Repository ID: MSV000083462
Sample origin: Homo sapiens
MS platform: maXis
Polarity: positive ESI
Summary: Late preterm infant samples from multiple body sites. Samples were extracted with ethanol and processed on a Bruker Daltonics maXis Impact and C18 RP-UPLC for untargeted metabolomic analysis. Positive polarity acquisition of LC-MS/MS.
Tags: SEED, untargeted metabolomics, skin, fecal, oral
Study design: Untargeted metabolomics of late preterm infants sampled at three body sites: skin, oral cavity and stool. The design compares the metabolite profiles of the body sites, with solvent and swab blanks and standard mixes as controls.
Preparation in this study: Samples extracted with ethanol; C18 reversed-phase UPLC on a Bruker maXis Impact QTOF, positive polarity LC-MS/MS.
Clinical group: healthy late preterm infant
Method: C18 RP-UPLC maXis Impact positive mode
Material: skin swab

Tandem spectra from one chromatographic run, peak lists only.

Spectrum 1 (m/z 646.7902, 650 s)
337.105 999
447.295 377
505.335 365
389.252 363
438.289 349
563.371 342
621.417 280
117.090 216
232.109 210
409.274 198
467.311 195
380.248 174
496.336 167
387.238 166
203.093 159
380.756 159
409.778 158
525.350 154
564.384 140
175.129 133
351.229 131
313.193 129
290.155 125
525.853 125
439.302 124
186.122 121
467.817 115
338.102 114

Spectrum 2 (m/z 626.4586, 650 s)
623.032 999
624.033 230
541.007 101
559.019 31
478.993 29
622.031 26
540.004 21
476.998 20
117.091 19
477.990 19
542.012 18
394.971 15
623.378 13
558.016 11
331.956 11
457.991 11
414.981 10

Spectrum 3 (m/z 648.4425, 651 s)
648.442 999
337.106 147
447.295 47
438.290 45
505.336 41
621.419 40
389.249 35
380.244 33
409.267 32
496.330 25
467.313 24
233.175 22
563.376 22
554.365 20
338.107 18
117.093 17
313.197 16
448.297 15
564.380 14
351.224 14
99.081 13
203.090 13
174.071 13
331.215 13
233.115 13
244.161 13
371.240 13
467.814 13

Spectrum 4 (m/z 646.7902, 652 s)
337.105 999
505.336 639
467.310 561
447.292 544
438.294 530
563.376 527
389.250 509
621.422 460
380.244 459
409.266 455
232.109 399
203.093 359
155.080 345
438.789 327
496.325 303
351.227 300
371.242 247
174.073 241
525.353 240
467.808 223
175.132 216
622.420 191
313.197 186
331.208 185
409.773 182
564.389 179
380.750 177
387.227 176

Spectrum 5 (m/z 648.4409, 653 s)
648.442 999
337.106 86
505.335 37
438.289 36
621.415 35
447.296 35
409.267 34
467.311 33
389.250 32
496.332 27
563.377 23
380.249 20
409.766 18
564.381 18
117.092 17
371.241 17
380.751 17
175.131 16
554.370 16
467.813 16
313.191 16
157.104 15
525.352 15
331.206 15
232.115 13
438.794 12
175.071 12
233.171 11

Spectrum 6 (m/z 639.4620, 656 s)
438.289 999
447.293 983
409.268 969
389.255 848
467.309 834
380.244 786
496.329 679
505.335 568
117.091 554
175.133 532
563.376 520
351.222 483
525.353 483
467.810 475
409.767 433
621.419 411
496.827 376
313.199 355
438.786 334
448.299 333
331.208 325
554.373 301
371.241 276
380.749 266
525.856 247
622.423 245
603.410 234
186.125 231

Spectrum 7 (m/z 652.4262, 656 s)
649.111 999
648.776 943
337.105 591
649.445 456
649.783 180
648.444 165
338.107 106
650.112 52
174.070 34
249.061 29
505.333 29
117.092 28
423.187 27
247.046 27
563.367 26
204.087 24
389.252 24
621.411 23
203.093 23
541.272 23
251.058 22
261.132 21
307.099 21
339.103 21
232.118 20
652.432 19
416.252 19
539.275 18

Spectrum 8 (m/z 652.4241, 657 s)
649.111 999
648.776 965
337.104 648
649.442 421
649.780 142
648.440 140
338.109 130
505.331 67
563.379 61
249.058 57
650.111 53
203.095 42
307.099 37
648.112 36
174.071 34
447.294 31
247.051 30
389.253 29
621.429 28
597.319 27
481.230 26
599.315 24
232.111 23
367.146 23
209.027 22
648.681 22
290.160 22
305.092 22

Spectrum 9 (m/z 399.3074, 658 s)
399.311 999
396.419 109
133.974 77
393.968 68
149.984 63
116.975 60
117.957 60

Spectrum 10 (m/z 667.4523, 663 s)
667.455 999
621.422 69
117.091 56
467.312 46
505.331 44
447.299 41
445.277 39
313.195 34
622.417 34
438.292 32
379.234 31
215.145 30
380.246 30
554.377 29
496.832 27
342.222 26
503.324 26
261.140 25
174.073 24
203.095 24
563.376 24
409.268 24
429.288 24
408.268 23
157.105 23
387.229 23
496.327 23
554.871 22

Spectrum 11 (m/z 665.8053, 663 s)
389.246 999
447.293 929
663.467 859
467.310 782
496.334 728
621.425 638
505.331 521
313.203 511
563.375 424
175.131 401
409.772 384
203.096 344
157.101 341
409.264 334
622.430 324
115.072 321
232.114 317
117.091 311
439.291 304
438.290 297
351.224 294
445.272 287
331.202 271
350.205 264
561.353 257

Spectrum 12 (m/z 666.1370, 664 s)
389.249 999
447.293 975
505.336 969
380.249 887
467.310 881
621.415 808
563.375 778
409.268 723
438.285 715
525.350 633
351.219 554
232.113 536
157.102 524
261.137 524
496.831 490
438.788 481
175.137 448
186.124 439
174.073 436
331.211 427
99.081 409
408.752 375
329.184 372
155.078 366
467.803 354
448.288 345
495.319 345
117.092 342

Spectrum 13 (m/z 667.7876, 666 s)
667.789 999
389.252 54
505.335 43
563.379 42
467.306 41
447.297 39
621.421 36
438.291 33
380.242 29
496.330 28
117.091 28
409.771 26
186.122 26
467.816 25
409.267 24
525.350 21
438.792 21
351.221 20
448.300 19
496.832 19
525.848 18
331.209 17
157.104 16
622.419 16
561.356 16
380.746 15
603.410 14
400.766 14

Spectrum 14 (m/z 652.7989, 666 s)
337.103 999
175.131 218
108.087 186
338.108 158
137.106 152
447.292 132
505.334 131
157.121 126
563.377 106
117.092 96
115.075 82
166.125 69
59.053 64
233.173 64
339.115 57
186.118 56
99.080 52
506.337 46
158.122 46
445.270 45
621.422 43
87.044 43
429.285 42
619.400 42
564.375 35
313.202 33
389.264 33
649.441 33

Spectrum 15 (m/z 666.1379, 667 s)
438.290 999
505.335 886
563.376 797
409.267 719
467.309 673
380.250 669
447.294 615
117.092 614
496.328 539
621.418 539
313.198 525
351.228 498
389.252 485
438.793 456
525.352 455
371.237 416
564.382 413
467.812 404
496.829 338
554.366 323
380.746 322
175.130 316
525.848 296
233.109 291
331.207 281
342.222 275
261.131 273
174.072 272

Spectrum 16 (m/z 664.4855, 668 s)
447.295 999
438.289 963
621.418 870
505.338 757
563.379 746
409.267 706
467.307 702
389.253 662
380.246 578
496.834 484
409.769 426
496.330 416
467.812 405
117.092 397
351.224 390
525.347 342
175.132 301
331.211 294
468.313 293
622.428 288
157.104 285
438.791 280
99.080 266
351.726 266
448.295 255
186.123 252
233.175 252
554.373 251

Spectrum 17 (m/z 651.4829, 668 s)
337.105 999
648.442 615
648.774 323
108.086 320
648.111 312
117.090 301
175.133 248
338.110 223
649.107 197
137.107 196
563.376 191
157.122 174
87.046 154
447.296 153
505.337 147
621.418 120
389.254 101
195.152 96
186.125 95
215.148 93
233.174 92
331.207 78
487.322 74
115.076 68
166.126 63
118.097 60
206.138 57
649.448 57

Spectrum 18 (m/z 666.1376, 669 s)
447.292 999
438.287 846
389.250 781
505.336 702
467.309 659
621.416 638
409.263 606
563.377 536
380.243 524
496.330 469
409.769 446
525.352 429
175.133 386
186.124 357
496.831 339
467.811 333
438.793 319
351.225 292
117.091 286
506.341 265
554.370 263
612.420 235
313.198 227
380.746 222
583.396 221
525.851 203
157.106 198
232.115 197

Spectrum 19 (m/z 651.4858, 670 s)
337.105 999
648.440 243
117.091 230
175.131 226
447.291 223
108.087 196
338.107 193
648.114 186
157.122 184
648.776 179
115.076 151
137.103 139
621.421 136
233.174 127
505.335 123
166.128 117
99.083 114
563.382 110
186.125 105
87.043 97
389.253 88
313.198 68
649.117 64
448.297 61
622.423 61
371.244 58
429.282 56
648.380 56

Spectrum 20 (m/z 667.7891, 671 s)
667.789 999
563.376 56
438.287 55
447.295 54
409.268 50
621.420 50
389.252 48
505.333 46
496.330 43
380.246 40
467.310 37
117.091 36
467.810 31
186.124 26
409.767 25
351.225 22
525.345 21
496.839 21
313.199 20
622.423 20
331.209 19
506.338 18
380.747 18
429.281 18
371.238 18
554.874 17
438.793 17
175.133 16

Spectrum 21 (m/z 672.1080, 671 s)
668.461 999
668.792 692
669.126 271
668.122 207
669.460 120
174.071 101
447.290 80
209.030 77
203.093 72
389.255 65
621.410 61
563.379 60
597.324 59
247.050 57
365.153 56
307.102 48
539.278 45
87.045 42
211.024 42
288.879 41
667.801 41
668.394 39
481.228 39
505.335 38
99.081 37
251.057 37
309.114 36
657.351 36

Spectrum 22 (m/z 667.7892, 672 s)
667.789 999
621.418 56
447.295 53
563.376 50
380.247 46
467.311 43
438.288 42
389.250 42
505.335 42
409.269 41
496.327 28
117.092 28
313.197 24
409.766 24
186.123 24
438.789 23
525.351 23
380.749 21
351.225 21
467.810 20
175.132 20
554.374 19
331.210 19
496.836 18
622.421 18
371.239 17
525.855 17
448.298 15

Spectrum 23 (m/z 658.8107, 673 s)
438.288 999
467.310 760
389.250 697
409.268 665
447.292 655
380.248 633
496.328 578
505.332 451
563.377 448
467.811 445
117.091 426
438.790 354
409.771 318
496.833 295
525.354 290
351.221 279
313.197 276
621.419 271
175.132 268
371.240 267
448.303 253
186.124 252
233.176 247
342.221 226
380.750 202
429.279 200
554.375 189
583.400 184

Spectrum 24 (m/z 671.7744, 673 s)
668.123 999
668.458 737
668.793 386
667.786 158
669.130 124
669.455 50
286.882 32
668.389 28
174.073 27
307.104 26
481.237 24
249.063 19
597.322 19
539.277 18
563.383 18
621.432 18
622.427 18
447.292 17
667.462 16
155.077 16
288.878 15
655.355 15
117.088 15
667.414 15
425.188 15
669.319 15
305.090 14
365.147 14

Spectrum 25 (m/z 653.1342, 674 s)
337.104 999
117.091 289
108.086 206
175.132 160
137.106 156
389.251 142
447.296 142
338.110 127
621.419 124
166.127 124
157.123 105
233.173 105
505.334 100
99.080 81
115.075 81
563.378 79
87.044 78
186.123 70
195.157 61
291.225 60
390.256 57
339.112 55
255.157 52
331.213 51
429.277 48
622.410 43
313.197 42
101.096 42

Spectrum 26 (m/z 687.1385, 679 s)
687.137 999
438.287 108
467.312 94
447.291 88
505.332 79
389.249 71
525.351 65
233.178 65
496.326 62
621.428 62
438.793 58
679.465 54
380.248 54
351.224 53
487.327 53
525.858 50
380.749 48
554.379 43
322.203 43
409.268 42
117.091 41
186.125 38
313.201 37
115.075 36
467.809 35
337.113 35
619.398 34
331.207 32

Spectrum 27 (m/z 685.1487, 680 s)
447.295 999
505.334 959
496.329 843
175.133 799
496.831 739
389.253 715
621.423 691
438.290 683
563.376 679
467.804 655
438.795 643
679.458 631
409.268 627
380.238 556
117.089 527
503.318 451
409.771 408
467.327 408
233.175 400
186.128 388
680.458 384
622.423 360
561.343 352
506.344 348
331.215 340
351.225 340
466.303 328
545.371 328

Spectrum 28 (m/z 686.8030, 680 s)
686.800 999
563.382 80
679.462 72
505.339 72
621.420 66
447.294 62
467.307 60
409.267 50
438.289 49
409.768 46
525.851 43
117.091 41
351.225 39
380.248 38
99.080 35
554.379 35
525.348 34
389.250 34
524.339 33
342.220 32
331.206 32
438.792 32
603.411 32
313.197 31
496.330 30
174.073 30
337.102 27
583.894 26

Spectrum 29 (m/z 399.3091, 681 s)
399.311 999
115.965 174
133.973 129
352.680 102
117.962 82
116.971 67
353.958 59
208.042 57
248.065 57

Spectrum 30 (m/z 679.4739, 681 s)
365.137 999
337.105 393
366.139 201
438.289 163
676.783 150
409.269 148
389.253 144
467.811 144
677.447 140
447.289 136
677.120 131
677.408 129
380.248 119
563.375 99
117.092 99
175.132 93
467.312 89
115.073 77
338.107 73
525.856 68
186.123 66
525.345 66
554.365 63
621.421 56
445.274 56
505.332 54
331.211 53
496.832 50

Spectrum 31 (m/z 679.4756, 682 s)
365.136 999
337.105 381
447.296 186
677.118 185
505.337 155
409.265 147
366.139 143
467.313 136
438.289 133
438.793 125
389.255 125
677.438 115
525.346 109
380.247 108
175.136 102
117.090 101
563.378 94
233.175 89
467.810 83
676.786 79
496.333 71
621.419 70
525.853 63
371.244 61
288.882 60
313.200 55
338.110 53
437.783 52

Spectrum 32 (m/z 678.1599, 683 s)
365.138 999
337.104 513
496.325 274
447.289 273
389.252 228
467.307 183
505.340 182
366.137 169
467.808 130
438.789 129
409.270 123
438.292 121
621.422 117
496.835 116
338.107 115
117.091 106
563.380 106
380.253 99
409.776 93
313.197 91
525.346 83
115.077 81
351.225 65
186.122 63
288.876 60
466.302 60
175.135 59
342.217 59

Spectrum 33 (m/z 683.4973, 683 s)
467.308 999
447.292 880
380.246 868
438.291 845
505.335 825
409.268 798
438.789 735
621.419 681
496.330 674
525.351 653
679.458 644
366.140 623
389.249 600
467.813 550
409.769 512
496.827 484
117.091 468
175.133 444
365.140 419
351.225 413
380.746 397
563.375 381
554.876 380
680.475 358
157.121 352
554.370 344
338.110 332
337.100 330

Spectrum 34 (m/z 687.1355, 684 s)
687.137 999
447.293 68
679.466 63
438.288 59
467.308 59
389.252 54
621.418 49
505.335 48
409.264 46
380.249 42
563.373 41
467.814 38
351.224 34
496.328 34
186.123 28
371.240 27
496.829 26
438.790 25
117.092 23
554.369 23
525.350 22
175.135 22
409.766 21
313.197 20
99.082 20
331.208 20
680.471 20
390.257 20

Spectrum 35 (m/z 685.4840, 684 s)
438.289 999
467.305 947
621.420 890
679.462 869
447.293 866
380.245 864
505.335 818
563.376 815
409.266 811
389.250 793
496.327 677
496.829 657
117.090 595
438.791 587
680.466 575
313.200 465
525.853 463
525.345 452
467.813 434
506.335 414
175.132 413
351.224 375
186.123 357
554.369 331
233.174 318
390.255 314
380.750 296
622.420 290

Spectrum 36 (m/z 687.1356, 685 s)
687.137 999
447.293 73
409.267 59
679.460 58
467.311 54
505.333 54
438.287 52
389.251 47
563.373 47
621.420 43
380.248 42
438.789 34
351.225 33
496.329 33
117.091 33
554.369 33
467.812 27
448.295 25
331.212 24
429.285 23
525.350 23
496.832 23
380.747 23
175.133 22
157.104 21
583.390 19
680.465 19
525.857 19

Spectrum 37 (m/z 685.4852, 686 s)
447.292 999
679.461 979
505.339 952
438.288 861
389.250 815
563.378 813
621.419 792
409.268 786
467.307 763
496.329 701
380.247 667
525.352 598
117.092 554
438.790 536
554.373 532
680.465 488
467.809 453
157.104 447
409.767 417
371.242 389
175.132 386
186.124 378
351.224 377
496.828 376
622.422 336
331.211 317
380.749 298
233.172 291

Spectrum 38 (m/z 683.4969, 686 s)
438.290 999
447.293 701
467.308 700
389.251 602
679.461 589
621.422 538
505.336 508
409.269 497
380.248 495
496.330 477
563.376 451
467.811 400
175.133 398
438.789 395
525.353 347
496.832 300
117.090 297
366.140 273
186.123 259
554.373 254
448.291 244
680.464 241
371.237 238
409.767 234
351.223 234
380.746 230
583.391 206
233.172 201

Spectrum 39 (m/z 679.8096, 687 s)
365.137 999
438.286 529
447.291 519
505.335 452
337.104 440
467.309 437
409.265 402
389.250 401
563.375 346
117.092 338
525.353 309
496.333 307
621.418 278
438.792 260
380.243 257
366.140 250
186.123 250
409.769 248
175.132 244
351.222 216
467.811 201
371.242 191
496.832 190
554.371 173
583.394 172
331.210 166
233.174 163
554.872 161

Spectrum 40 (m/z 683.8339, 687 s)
409.266 999
447.295 954
467.309 939
438.289 886
505.334 837
389.253 821
679.460 814
621.418 763
380.248 705
525.352 688
563.376 672
496.332 646
117.091 640
438.790 522
409.771 521
186.124 494
175.132 492
467.811 461
351.223 429
525.851 402
506.337 380
680.461 373
554.373 366
496.829 349
380.745 334
342.220 309
366.143 297
564.381 281

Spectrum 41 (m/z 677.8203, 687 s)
365.136 999
337.105 579
438.287 482
467.312 431
409.267 427
447.292 361
380.244 335
467.811 327
389.253 286
438.796 258
505.337 255
496.329 239
554.370 224
175.132 222
563.380 208
117.090 194
366.141 192
186.122 182
525.353 175
115.074 168
233.176 165
409.765 159
351.225 156
621.408 151
439.284 146
338.108 146
157.103 143
380.744 136

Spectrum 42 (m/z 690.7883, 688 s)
687.471 999
687.136 981
687.805 593
688.141 198
688.476 91
686.801 91
687.230 19
621.415 16
249.060 16
174.071 14
679.452 14
307.108 13
688.806 13
505.331 12
481.230 11
209.031 11
687.617 11
563.379 10

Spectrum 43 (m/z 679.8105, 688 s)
365.137 999
438.288 587
447.291 481
467.310 427
337.103 407
409.266 395
496.331 395
380.245 394
505.335 392
389.252 366
621.420 357
175.133 353
117.091 327
409.769 292
438.790 290
563.374 289
525.352 245
467.812 243
525.853 219
554.370 204
157.121 189
157.105 182
233.176 177
366.138 173
496.832 167
186.124 167
351.226 154
380.746 148

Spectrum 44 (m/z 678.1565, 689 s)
365.137 999
447.292 443
467.309 424
337.105 365
409.264 303
389.252 286
380.249 285
438.289 279
505.333 268
496.334 260
438.789 191
117.092 176
563.376 176
496.830 173
621.417 161
366.140 150
525.852 150
313.198 135
186.123 131
175.132 131
554.374 126
583.390 118
525.353 118
554.875 114
157.123 112
351.225 107
338.106 105
157.104 104

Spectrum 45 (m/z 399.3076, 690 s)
399.309 999
115.965 149
117.958 93
133.971 91
135.973 49

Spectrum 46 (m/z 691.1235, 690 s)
687.470 999
687.805 815
688.138 374
687.135 195
688.470 88
505.339 27
621.412 27
688.803 26
563.373 24
261.132 21
174.075 20
307.104 17
204.091 17
680.459 17
232.114 16
423.190 16
686.807 15
251.059 15
249.062 14
689.145 14
309.103 12
117.091 12
425.181 12
247.047 11
679.463 11
365.152 10

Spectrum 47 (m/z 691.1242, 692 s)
687.471 999
687.806 839
688.139 428
687.136 163
688.476 109
688.807 44
307.107 26
209.032 25
679.459 25
597.318 20
621.410 19
174.071 18
249.065 17
365.147 17
232.110 17
175.134 16
687.570 16
539.277 15
309.102 15
203.093 15
563.381 14
305.089 13
389.252 13
689.137 13
447.297 12
423.194 12
289.090 11
505.345 11

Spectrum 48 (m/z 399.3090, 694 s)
399.310 999
133.974 124
115.963 122
117.958 119
397.290 74
118.968 52

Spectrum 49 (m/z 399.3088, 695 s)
399.308 999
116.971 152
115.964 146
117.960 85
373.976 56
118.957 51

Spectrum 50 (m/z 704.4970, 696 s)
365.136 999
438.289 197
366.142 192
621.427 165
380.244 141
525.349 141
447.285 130
679.465 130
563.375 127
505.328 124
115.075 118
389.245 116
467.807 112
157.102 105
186.125 103
467.311 103
342.222 102
677.453 96
233.172 91
117.089 88
115.963 84
87.044 79
686.809 79

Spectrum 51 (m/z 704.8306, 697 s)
365.135 999
447.291 350
525.351 265
438.288 252
366.138 234
175.134 200
621.430 199
117.091 194
496.327 191
389.255 188
115.076 178
505.334 176
157.105 173
409.274 162
496.830 139
468.317 137
679.458 136
563.376 130
445.287 129
612.406 122
408.260 111
380.242 109
400.257 109
313.198 104
554.879 96
233.175 95
351.221 94
555.377 91
